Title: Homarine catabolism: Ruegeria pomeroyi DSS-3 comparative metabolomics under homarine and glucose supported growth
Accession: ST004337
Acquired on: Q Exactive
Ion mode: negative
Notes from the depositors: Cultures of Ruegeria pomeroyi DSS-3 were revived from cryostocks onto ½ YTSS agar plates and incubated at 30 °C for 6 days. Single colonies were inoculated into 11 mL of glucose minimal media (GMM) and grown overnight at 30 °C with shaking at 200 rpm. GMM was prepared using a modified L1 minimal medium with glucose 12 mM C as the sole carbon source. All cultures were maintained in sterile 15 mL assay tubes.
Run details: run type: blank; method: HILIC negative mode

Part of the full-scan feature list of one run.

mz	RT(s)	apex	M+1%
197.0674	1431	1.3e5	-
143.0352	1431	1.3e5	-
84.0442	1431	1.0e5	-
178.0249	1431	1.0e5	-
108.0079	1431	9.7e4	-
167.0647	1431	8.6e4	-
228.0695	1432	1.2e5	-
136.0393	1432	8.8e4	-
201.0412	1432	8.5e4	-
172.0620	1433	2.3e5	-
130.0499	1433	7.8e4	-
206.9517	1433	6.2e4	-
178.0726	1434	8.1e4	-
188.9536	1435	8.1e4	-
234.0630	1435	7.1e4	-
111.0381	1436	7.9e4	-
151.0378	1436	6.4e4	-
142.0498	1437	7.5e4	-
140.0536	1437	6.6e4	-
156.0295	1437	6.2e4	-
208.0836	1437	5.6e4	-
151.0615	1438	3.1e5	-
79.0289	1438	2.9e5	-
123.0382	1438	2.5e5	-
169.0610	1438	1.7e5	-
174.0300	1438	1.6e5	-
61.0026	1438	1.4e5	-
132.0291	1438	1.4e5	-
102.9874	1438	1.1e5	-
164.0569	1438	1.1e5	-
95.0602	1438	1.0e5	-
242.0681	1438	9.4e4	-
94.0115	1438	9.3e4	-
183.0668	1438	8.4e4	-
118.0134	1438	8.1e4	-
205.0361	1438	6.3e4	-
143.0704	1438	6.2e4	-
73.0282	1439	2.4e5	-
75.9933	1439	1.4e5	-
203.0932	1439	1.2e5	-
104.0341	1439	9.7e4	-
195.0881	1439	9.4e4	-
141.0488	1439	6.7e4	-
152.0343	1440	7.4e4	-
132.0192	1441	2.4e5	-
130.0134	1441	1.9e5	-
118.0035	1441	1.2e5	-
226.0730	1441	1.1e5	-
64.0180	1441	1.1e5	-
178.0725	1441	9.8e4	-
181.0612	1441	7.6e4	-
124.0267	1441	7.1e4	-
108.0555	1442	2.5e5	-
88.0391	1442	1.3e5	-
61.0089	1442	1.2e5	-
107.0113	1442	9.3e4	-
129.0658	1442	4.4e4	-
106.0160	1444	1.7e5	-
63.9611	1444	7.9e4	-
61.0169	1445	1.6e5	-
134.9596	1445	6.8e4	-
61.0166	1446	1.4e5	-
126.0549	1446	5.9e4	-
172.9760	1447	7.5e4	-
121.0284	1448	1.7e5	-
115.0025	1448	1.4e5	-
246.0994	1448	1.3e5	-
165.0660	1448	1.2e5	-
210.0780	1448	7.4e4	-
122.0712	1448	7.1e4	-
173.0558	1448	6.9e4	-
118.9652	1448	5.6e4	-
117.0196	1449	2.2e5	-
176.0570	1449	1.8e5	-
66.0166	1449	1.4e5	-
234.0993	1449	8.1e4	-
152.0821	1449	7.0e4	-
239.0785	1449	6.8e4	-
228.0887	1450	1.6e5	-
226.0475	1450	6.0e4	-
213.0625	1450	5.9e4	-
161.0347	1451	1.3e5	-
71.0238	1451	1.1e5	-
226.7979	1451	1.0e5	-
145.0398	1451	9.9e4	-
229.0728	1451	9.1e4	-
228.0519	1451	5.0e4	-
124.0140	1452	2.6e5	-
106.0159	1452	1.5e5	-
134.0543	1452	6.0e4	-
108.0385	1453	1.2e5	-
193.0361	1453	1.1e5	-
242.0680	1453	7.6e4	-
61.0007	1454	2.4e5	-
102.0548	1454	1.8e5	-
162.0494	1454	7.2e4	-
222.0629	1454	5.9e4	-
115.0501	1455	2.9e5	-
106.0159	1455	1.8e5	-
168.0770	1455	1.7e5	-
